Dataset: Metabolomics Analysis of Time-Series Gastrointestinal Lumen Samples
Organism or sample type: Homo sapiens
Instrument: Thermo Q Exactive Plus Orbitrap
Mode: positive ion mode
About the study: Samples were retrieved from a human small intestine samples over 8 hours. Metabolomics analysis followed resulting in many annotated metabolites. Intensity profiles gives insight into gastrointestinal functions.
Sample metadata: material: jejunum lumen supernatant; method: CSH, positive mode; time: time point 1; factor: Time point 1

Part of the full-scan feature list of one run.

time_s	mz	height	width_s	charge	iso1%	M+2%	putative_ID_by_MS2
6	141.0009	3.8e6	4	-	-	-
12	135.1020	5.2e5	3	-	-	-
12	141.0009	3.9e6	9	-	-	-
16	130.1595	1.3e6	7	-	-	-	C8H20N+
18	135.1020	6.3e5	6	1	8	-
22	135.1021	6.3e5	6	-	-	-
23	208.0647	7.9e5	1	-	-	-
23	279.1021	7.2e5	2	-	-	-
24	365.1068	5.9e6	2	1	13	3
24	437.2444	1.3e6	2	-	-	-
24	360.1514	1.1e6	2	1	15	-
24	279.1386	9.9e5	2	-	-	-
24	391.1024	8.8e5	2	-	-	-
24	236.1685	5.5e5	3	-	-	-
24	377.0855	5.4e5	2	-	-	-
24	245.0754	4.5e6	2	1	8	-
24	203.0534	3.5e6	1	1	6	-
24	138.0555	2.6e6	3	1	9	-
24	414.1682	2.3e6	1	-	-	-
24	205.0691	1.8e6	2	-	-	-
24	392.1864	1.1e6	2	1	18	-
24	330.2036	9.6e5	2	-	-	-
24	215.0647	6.2e5	2	-	-	-
24	413.2022	5.7e5	2	-	-	-
25	155.0545	3.5e6	2	-	-	-
25	261.0493	8.2e5	2	-	-	-
25	219.0846	7.5e5	2	-	-	-
25	239.1498	3.2e6	4	1	11	3	C10H23O6+
25	195.1235	2.7e6	4	1	7	-
25	173.0791	1.5e6	2	-	-	-
25	151.0971	1.3e6	2	1	7	-
25	256.1764	1.3e6	3	1	11	-	C10H22O6 [M+NH4]+
25	217.1053	1.3e6	2	-	-	-
25	251.1377	9.6e5	4	-	-	-
25	300.2029	8.4e5	4	1	12	-
25	261.1321	5.9e5	2	-	-	-
26	163.1236	9.5e5	2	-	-	-
27	200.0746	6.3e5	3	-	-	-
27	130.1595	5.8e7	2	1	0	-	C8H20N+
27	227.1763	1.3e7	3	1	14	1	C12H23N2O2+
